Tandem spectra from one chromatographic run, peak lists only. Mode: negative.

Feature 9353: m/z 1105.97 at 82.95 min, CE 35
below 15%: 643.85 743.80 793.90 873.80 875.73 893.81 956.98 993.98 1065.87 1066.96 1087.60
15-50%: 1086.94
above 50% of base peak: 1085.83

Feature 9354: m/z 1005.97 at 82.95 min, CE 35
below 15%: 544.06 597.68 643.95 668.61 744.27 775.88 876.13 960.58 987.80
15-50%: 986.91
above 50% of base peak: 985.93

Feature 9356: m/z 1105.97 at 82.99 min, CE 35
below 15%: 625.15 730.23 775.85 861.71 879.52 880.67 882.82 894.16 993.89
15-50%: 893.52 975.99 1065.81
above 50% of base peak: 1085.76 1086.68

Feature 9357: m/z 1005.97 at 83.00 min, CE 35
below 15%: 544.00 783.22 875.97 916.57 967.04
15-50%: 986.95
above 50% of base peak: 985.89

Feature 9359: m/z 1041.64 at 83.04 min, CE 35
below 15%: 587.00 784.92 798.43
above 50% of base peak: 631.22 857.19

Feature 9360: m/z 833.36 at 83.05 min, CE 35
below 15%: 590.85 611.74
15-50%: 589.99 600.37 711.05 774.90
above 50% of base peak: 599.37

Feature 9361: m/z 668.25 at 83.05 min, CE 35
below 15%: 277.08 303.98 377.76 402.02 451.33 577.33 600.51 621.61
15-50%: 406.16 465.01 626.33
above 50% of base peak: 262.14 447.10 608.88

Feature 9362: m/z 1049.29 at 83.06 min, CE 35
below 15%: 423.08 465.02 508.10 607.96 668.72 710.56 711.24 714.70 911.57
15-50%: 506.91 524.77 727.73
above 50% of base peak: 668.10 709.94

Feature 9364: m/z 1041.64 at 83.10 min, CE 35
below 15%: 545.19 974.95 994.81 1021.13
15-50%: 448.33 857.04 1009.47
above 50% of base peak: 630.98

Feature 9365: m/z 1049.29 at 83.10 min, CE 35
below 15%: 422.85 465.10 506.86 524.63 608.10 626.31 669.13 711.30 729.00 985.18 1001.35
15-50%: 727.66
above 50% of base peak: 668.15 710.04

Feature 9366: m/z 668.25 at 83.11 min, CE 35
below 15%: 307.37 443.80 465.27 600.53 608.45 611.80 624.65
15-50%: 309.26 405.02 483.26 610.79 626.14
above 50% of base peak: 262.06 447.07

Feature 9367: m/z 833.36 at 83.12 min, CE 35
below 15%: 589.70 592.17 613.14 814.85
15-50%: 600.30
above 50% of base peak: 599.28

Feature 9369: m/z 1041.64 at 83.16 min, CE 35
below 15%: 386.17 452.37 633.01 730.10 775.39 797.83 818.11 850.27 858.36 993.87
15-50%: 856.73
above 50% of base peak: 631.22 857.39

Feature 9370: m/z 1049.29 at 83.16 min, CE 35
below 15%: 465.28 525.30 608.21 668.52 727.74 728.57 784.41 959.02 968.19 1004.11 1014.97
15-50%: 506.97
above 50% of base peak: 667.90 710.02

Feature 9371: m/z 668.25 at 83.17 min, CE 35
15-50%: 304.18 321.94
above 50% of base peak: 261.89 446.83 464.60 608.65

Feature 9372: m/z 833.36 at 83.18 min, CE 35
below 15%: 452.10 590.99 591.77 641.48
15-50%: 589.80 600.20
above 50% of base peak: 599.39

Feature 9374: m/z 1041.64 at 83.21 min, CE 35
below 15%: 534.05 587.22 717.49 785.78 813.67 839.49 856.68 858.35 881.11
above 50% of base peak: 631.13 857.35

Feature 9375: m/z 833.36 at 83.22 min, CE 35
below 15%: 404.78 532.06 787.21
15-50%: 589.92 591.78
above 50% of base peak: 599.14 600.27

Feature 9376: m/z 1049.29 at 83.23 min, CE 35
below 15%: 464.96 466.07 600.05 625.82 636.24 711.04 727.63 1003.20
15-50%: 506.93 524.69 668.00
above 50% of base peak: 710.03

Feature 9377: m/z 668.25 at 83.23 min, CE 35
below 15%: 448.06 604.69
15-50%: 202.13 357.18 445.21 508.06 609.10 611.73 626.23 631.39
above 50% of base peak: 262.18 446.89 464.67 610.56

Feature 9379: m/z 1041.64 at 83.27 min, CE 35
below 15%: 370.08 404.14 452.17 587.29 669.70 821.46 904.64 920.32 996.58
above 50% of base peak: 631.16 857.30

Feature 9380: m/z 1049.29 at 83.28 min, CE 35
below 15%: 322.03 422.23 465.12 466.30 607.68 668.99 711.14 887.70 1029.07
15-50%: 507.89 525.06 727.79
above 50% of base peak: 668.07 709.94

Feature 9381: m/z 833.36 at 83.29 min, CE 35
below 15%: 255.41 305.25 589.99 591.21 592.07 597.46 610.96 730.90 736.85
15-50%: 600.37
above 50% of base peak: 599.34

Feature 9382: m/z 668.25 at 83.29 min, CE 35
below 15%: 212.78 622.08
15-50%: 203.16 262.96 303.84 405.21 423.03 606.88 608.88 627.40 650.00
above 50% of base peak: 262.09 447.23 626.13

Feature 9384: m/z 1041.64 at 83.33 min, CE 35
below 15%: 369.95 452.03 458.40 460.57 545.19 587.61 668.93 798.86 944.98 995.42
15-50%: 856.83
above 50% of base peak: 631.15 857.47

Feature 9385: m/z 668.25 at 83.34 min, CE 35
below 15%: 285.86 305.94 388.33 405.10 406.15 472.59
15-50%: 321.67 448.04 608.72 610.91 626.14
above 50% of base peak: 262.06 447.13 465.22

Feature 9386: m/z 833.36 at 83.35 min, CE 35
below 15%: 341.77 431.20 449.25 460.89 461.77 590.72 592.00 607.84 613.78 729.35 814.05
15-50%: 589.96 600.53
above 50% of base peak: 599.43

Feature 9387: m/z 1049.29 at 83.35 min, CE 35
below 15%: 321.86 422.40 448.04 608.11 667.54 669.35 711.01 819.85 948.16
15-50%: 507.17 524.87 727.96
above 50% of base peak: 668.23 710.04

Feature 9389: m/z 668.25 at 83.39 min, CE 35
below 15%: 219.87 244.28 368.07 635.87
15-50%: 202.01 262.97 405.23 448.04 608.29 610.01 626.02
above 50% of base peak: 262.09 446.83 465.04

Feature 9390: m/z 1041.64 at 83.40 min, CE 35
below 15%: 587.64 669.32 819.65 998.13
above 50% of base peak: 631.16 857.37

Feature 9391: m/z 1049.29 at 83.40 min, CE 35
below 15%: 423.09 465.12 505.10 506.71 566.10 607.92 625.81 669.08 710.99 727.88 887.99
15-50%: 524.82
above 50% of base peak: 668.19 709.97

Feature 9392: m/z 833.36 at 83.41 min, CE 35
below 15%: 306.03 340.80 404.84 460.85 587.90 590.98 591.96 598.88 609.96 644.02 772.97
15-50%: 589.91 600.45
above 50% of base peak: 599.49

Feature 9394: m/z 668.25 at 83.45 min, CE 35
below 15%: 202.11 264.22 272.74 304.05 404.95 466.15 479.82 611.44 625.95
15-50%: 464.81 608.74 627.24
above 50% of base peak: 262.08 447.15

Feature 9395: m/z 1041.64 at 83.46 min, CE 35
below 15%: 405.08 452.18 587.50 800.00 855.48 903.38 1004.96 1009.68
above 50% of base peak: 631.27 857.26

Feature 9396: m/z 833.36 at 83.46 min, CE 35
below 15%: 340.96 404.85 498.46 589.95 590.77 591.45 592.18 630.23 667.77 775.46
15-50%: 600.36
above 50% of base peak: 599.46

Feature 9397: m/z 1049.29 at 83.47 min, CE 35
below 15%: 422.48 465.02 524.88 607.64 625.70 669.14 711.15 727.96 916.64 965.38
15-50%: 506.80 668.14
above 50% of base peak: 710.09

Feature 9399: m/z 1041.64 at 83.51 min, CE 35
below 15%: 404.10 452.15 545.28 849.86 857.76 890.73 1041.77
above 50% of base peak: 631.18 857.11

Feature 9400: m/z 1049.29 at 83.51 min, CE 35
below 15%: 321.79 465.11 507.07 524.71 539.09 608.83 625.29 669.10 728.24 802.52 981.80 1029.86
above 50% of base peak: 668.11 709.97

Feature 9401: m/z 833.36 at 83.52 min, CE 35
below 15%: 431.16 460.92 592.97 726.70 764.64 771.49 775.18
15-50%: 589.94 591.78 600.38
above 50% of base peak: 599.23

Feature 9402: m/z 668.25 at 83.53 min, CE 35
below 15%: 201.96 304.14 540.08 605.04 627.37
15-50%: 303.15 405.22 465.33 538.34 609.04 610.71
above 50% of base peak: 262.03 447.11 626.18

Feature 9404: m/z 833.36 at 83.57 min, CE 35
below 15%: 460.92
15-50%: 589.85 591.99 719.32
above 50% of base peak: 599.48 600.33

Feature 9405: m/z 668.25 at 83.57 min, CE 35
below 15%: 422.87 588.87 607.82
15-50%: 202.10 244.07 321.84 399.12 405.16 406.21 446.96 464.97 625.96 627.40
above 50% of base peak: 262.07

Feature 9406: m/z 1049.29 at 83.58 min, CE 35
below 15%: 404.33 422.68 465.37 608.21 625.76 668.87 727.71 729.20 751.71 911.97
15-50%: 506.84 524.70
above 50% of base peak: 668.00 709.99

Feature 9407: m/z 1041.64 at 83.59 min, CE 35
below 15%: 632.57 908.75 995.15
above 50% of base peak: 631.24 857.23

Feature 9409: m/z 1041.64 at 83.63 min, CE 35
below 15%: 423.30 669.84 850.64 912.01
15-50%: 545.03 857.93
above 50% of base peak: 631.10 856.98

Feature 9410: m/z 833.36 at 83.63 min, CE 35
below 15%: 340.54 533.62
15-50%: 460.88 463.36 590.02 590.79 591.87 600.28
above 50% of base peak: 599.45

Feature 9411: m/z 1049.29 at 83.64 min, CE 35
below 15%: 465.09 507.84 524.90 607.76 625.68 669.28 727.80 829.05 913.41 963.11 971.30 980.24
15-50%: 668.12
above 50% of base peak: 710.07

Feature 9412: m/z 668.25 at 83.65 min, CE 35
below 15%: 244.18 464.88
15-50%: 200.06 220.09 303.68 399.02 422.17 448.18 608.77 611.61
above 50% of base peak: 262.06 405.03 446.90 626.03

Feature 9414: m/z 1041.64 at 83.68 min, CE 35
below 15%: 386.53 534.23 587.32 636.49 690.06 787.09 797.49 911.76 994.97 1012.23
above 50% of base peak: 631.23 857.35

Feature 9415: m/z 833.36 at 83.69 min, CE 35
below 15%: 256.23 530.58 592.16 641.84 643.80
15-50%: 600.60
above 50% of base peak: 589.85 599.55

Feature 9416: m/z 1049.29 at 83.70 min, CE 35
below 15%: 322.09 422.71 506.73 575.41 669.04 711.24 728.08 1002.06 1014.31 1030.76
15-50%: 465.04 524.91
above 50% of base peak: 668.09 710.01

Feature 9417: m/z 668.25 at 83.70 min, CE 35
below 15%: 244.22 304.85 447.72 448.67 607.47 608.09 617.17
15-50%: 405.06 465.22 608.88 609.65 626.09
above 50% of base peak: 262.18 447.03

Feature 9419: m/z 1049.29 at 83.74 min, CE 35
below 15%: 406.22 465.01 507.14 525.89 710.94 727.69 829.09 889.85 987.31
15-50%: 524.94
above 50% of base peak: 668.17 709.97

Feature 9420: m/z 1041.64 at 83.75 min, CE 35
below 15%: 451.93 545.20 630.59 798.18 811.92
above 50% of base peak: 631.19 857.25

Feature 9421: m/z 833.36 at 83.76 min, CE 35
below 15%: 340.96 589.89 590.80 591.71
15-50%: 600.35
above 50% of base peak: 599.38

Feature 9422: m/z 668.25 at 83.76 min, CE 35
below 15%: 202.14 405.64 460.87 465.84
15-50%: 244.25 303.91 369.76 448.13 608.58 626.05 627.33
above 50% of base peak: 262.05 447.07 465.06

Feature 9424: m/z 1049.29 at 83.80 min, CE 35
below 15%: 304.19 465.15 607.92 625.63 669.09 726.99 727.64 959.18 964.45
15-50%: 507.04 524.98 710.90
above 50% of base peak: 668.13 710.08

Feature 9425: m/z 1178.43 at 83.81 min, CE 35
below 15%: 344.87 465.21 524.78 593.77 609.12 711.02 1091.31
15-50%: 507.00 669.33 709.95
above 50% of base peak: 668.14

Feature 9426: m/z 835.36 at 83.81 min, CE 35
below 15%: 462.91 464.68 467.05 590.00 591.32 592.12 601.43 613.93 645.25
15-50%: 600.27
above 50% of base peak: 599.34

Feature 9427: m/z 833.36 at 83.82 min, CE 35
below 15%: 304.16 340.68 341.66 588.07 592.28 598.63 612.40 643.63 764.16 765.60
15-50%: 589.96 591.61 600.37
above 50% of base peak: 599.44

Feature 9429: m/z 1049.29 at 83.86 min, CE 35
below 15%: 506.91 507.85 525.87 607.90 626.19 711.04 727.90 888.23
15-50%: 524.97 668.14 669.22
above 50% of base peak: 710.08

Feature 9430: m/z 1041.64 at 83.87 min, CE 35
below 15%: 587.43
above 50% of base peak: 631.23 857.25

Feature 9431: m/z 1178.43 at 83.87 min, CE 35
below 15%: 422.97 447.18 464.97 507.11 525.02 625.99 710.83 829.24 958.22
15-50%: 608.20 669.18
above 50% of base peak: 668.14 709.89

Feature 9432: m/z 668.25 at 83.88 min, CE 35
below 15%: 479.20
15-50%: 202.14 244.00 245.22 303.95 399.08 448.22 608.38 626.31 627.11
above 50% of base peak: 262.07 405.08 446.87

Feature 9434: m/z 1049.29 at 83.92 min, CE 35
below 15%: 507.95 607.96 853.08 898.87 1003.25
15-50%: 524.93 711.16 727.89
above 50% of base peak: 668.12 710.10

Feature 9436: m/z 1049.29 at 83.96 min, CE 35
below 15%: 303.68 461.08 507.04 525.77 741.65 888.74 970.19
15-50%: 524.11 524.89 625.74 710.97
above 50% of base peak: 668.28 709.94

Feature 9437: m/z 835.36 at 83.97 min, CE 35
below 15%: 341.14 343.74 463.01 465.18 601.42 602.68 615.80
15-50%: 591.73 600.39
above 50% of base peak: 599.38

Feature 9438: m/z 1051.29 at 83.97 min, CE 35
below 15%: 506.80 524.42 608.40 625.90 669.31 711.07 712.12 727.97 830.15 959.30
15-50%: 465.13 525.02
above 50% of base peak: 668.35 710.01

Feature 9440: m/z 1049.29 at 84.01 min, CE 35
below 15%: 446.71 465.36 524.50 525.73 542.53 608.15 669.23 711.25 727.93 728.88 824.87 969.04
above 50% of base peak: 668.09 710.11

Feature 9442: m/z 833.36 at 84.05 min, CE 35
below 15%: 461.18 611.49 776.17
15-50%: 590.11 600.30
above 50% of base peak: 599.35

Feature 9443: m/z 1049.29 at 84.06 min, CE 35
below 15%: 422.42 464.92 507.23 625.75 668.97 710.87 808.93 856.01 893.24 911.51
15-50%: 524.94
above 50% of base peak: 668.08 709.99

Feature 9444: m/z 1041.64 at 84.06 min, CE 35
below 15%: 848.86 850.04 994.45
above 50% of base peak: 631.14 857.25

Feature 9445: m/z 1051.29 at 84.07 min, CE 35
below 15%: 422.98 465.11 507.18 525.88 625.97 627.20 711.14 727.85 728.76
15-50%: 524.80 669.12 712.17
above 50% of base peak: 668.10 710.10

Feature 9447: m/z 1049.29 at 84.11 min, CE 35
below 15%: 465.09 466.00 524.09 590.89 608.16 1001.47
15-50%: 428.25 507.11 524.88 669.29 711.09 727.95
above 50% of base peak: 668.02 710.26

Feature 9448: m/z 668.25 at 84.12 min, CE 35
below 15%: 307.43 502.83 608.96
15-50%: 263.27 303.96 448.27 465.15 466.17 560.83 626.00 626.65 650.10
above 50% of base peak: 262.09 447.15

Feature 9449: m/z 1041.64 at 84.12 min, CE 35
below 15%: 404.35 406.61 426.86 545.36 629.24 630.63 858.44
above 50% of base peak: 631.27 857.36

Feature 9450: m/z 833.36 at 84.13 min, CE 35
below 15%: 404.97 462.85 591.25 592.08 597.11 598.31 600.42 710.89 812.94
15-50%: 589.80
above 50% of base peak: 599.29

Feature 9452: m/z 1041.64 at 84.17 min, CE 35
below 15%: 370.35 404.06 452.63
above 50% of base peak: 631.23 857.27

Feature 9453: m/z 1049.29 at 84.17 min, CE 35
below 15%: 321.68 465.14 506.88 566.89 970.20
15-50%: 524.69 669.17
above 50% of base peak: 668.04 709.87

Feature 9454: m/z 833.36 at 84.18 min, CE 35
below 15%: 461.76
15-50%: 651.58
above 50% of base peak: 599.38

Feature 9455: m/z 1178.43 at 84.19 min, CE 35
below 15%: 506.27 506.94 525.31 608.35 626.16
15-50%: 669.26 710.07 728.96
above 50% of base peak: 668.16

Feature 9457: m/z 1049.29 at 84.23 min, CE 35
below 15%: 422.59 465.15 466.28 548.10 608.15 669.09 711.29 727.51 805.97 828.63 1029.61
above 50% of base peak: 668.08 710.14

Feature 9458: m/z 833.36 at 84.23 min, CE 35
below 15%: 775.51
15-50%: 591.79 600.58 787.99
above 50% of base peak: 589.89 599.32

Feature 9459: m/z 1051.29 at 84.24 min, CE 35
below 15%: 322.93 465.06 508.04 608.07 669.29 728.44 829.83
15-50%: 507.05 625.81 710.95 727.78
above 50% of base peak: 524.92 668.26 709.98

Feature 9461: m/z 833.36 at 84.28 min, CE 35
below 15%: 462.97 804.44
15-50%: 600.33
above 50% of base peak: 599.32

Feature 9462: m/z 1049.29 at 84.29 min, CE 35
below 15%: 508.20 711.08 898.29 974.09
15-50%: 465.07 507.21 524.37 727.67 811.15
above 50% of base peak: 668.03 709.96

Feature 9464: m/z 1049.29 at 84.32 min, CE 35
below 15%: 506.75 524.92 669.18
15-50%: 708.77 709.67 710.33 809.83 949.67
above 50% of base peak: 668.21

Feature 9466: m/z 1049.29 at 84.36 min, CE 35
below 15%: 465.09 507.41 525.21 529.28 669.24 711.00 750.94 852.86 881.07 969.02
15-50%: 506.60 727.85
above 50% of base peak: 667.99 710.07

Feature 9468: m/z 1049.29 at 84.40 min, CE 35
below 15%: 506.86 524.69 710.71 728.66 943.03
15-50%: 728.01
above 50% of base peak: 668.16 710.09

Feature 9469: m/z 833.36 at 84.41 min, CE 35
below 15%: 461.74 591.05 592.14
15-50%: 589.81
above 50% of base peak: 599.41

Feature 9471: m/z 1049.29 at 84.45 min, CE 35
below 15%: 465.28 507.00 508.08 525.09 625.08 710.99 972.51 1001.77
15-50%: 345.10 608.22 728.26 971.41
above 50% of base peak: 667.99 710.16

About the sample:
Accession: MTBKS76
